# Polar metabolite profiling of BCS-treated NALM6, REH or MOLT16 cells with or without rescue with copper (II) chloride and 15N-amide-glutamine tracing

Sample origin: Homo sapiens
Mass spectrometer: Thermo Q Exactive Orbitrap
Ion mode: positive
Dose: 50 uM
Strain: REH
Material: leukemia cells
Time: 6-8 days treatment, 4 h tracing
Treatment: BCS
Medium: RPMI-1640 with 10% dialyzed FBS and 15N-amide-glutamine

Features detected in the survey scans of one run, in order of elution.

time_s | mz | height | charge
665 | 288.070 | 4.5e5 | -
665 | 338.071 | 3.8e5 | -
665 | 275.039 | 3.4e5 | -
665 | 408.078 | 2.9e5 | -
665 | 258.060 | 2.8e5 | -
665 | 285.093 | 2.3e5 | -
665 | 370.096 | 2.0e5 | -
665 | 421.334 | 1.9e5 | -
665 | 336.103 | 1.9e5 | -
665 | 289.054 | 1.7e5 | -
665 | 680.474 | 1.6e5 | -
665 | 415.097 | 1.6e5 | -
665 | 547.001 | 1.5e5 | -
665 | 410.072 | 1.5e5 | -
665 | 380.166 | 1.5e5 | -
665 | 663.452 | 1.5e5 | -
665 | 200.041 | 1.5e5 | -
665 | 258.079 | 1.4e5 | -
665 | 377.165 | 1.4e5 | -
665 | 436.107 | 1.1e5 | -
665 | 398.092 | 1.1e5 | -
665 | 761.965 | 1.1e5 | -
665 | 229.199 | 1.1e5 | -
665 | 276.090 | 1.1e5 | -
665 | 380.081 | 9.9e4 | -
665 | 279.090 | 9.5e4 | -
665 | 567.968 | 9.2e4 | -
665 | 298.056 | 8.8e4 | -
665 | 164.144 | 7.1e4 | -
667 | 405.008 | 5.5e5 | -
667 | 442.062 | 5.4e5 | -
667 | 252.071 | 2.1e5 | -
667 | 222.061 | 1.9e5 | -
667 | 343.038 | 1.8e5 | -
667 | 261.060 | 1.3e5 | -
667 | 441.065 | 1.3e5 | -
667 | 323.079 | 1.2e5 | -
667 | 191.019 | 1.2e5 | -
667 | 151.097 | 1.0e5 | -
667 | 418.096 | 9.8e4 | -
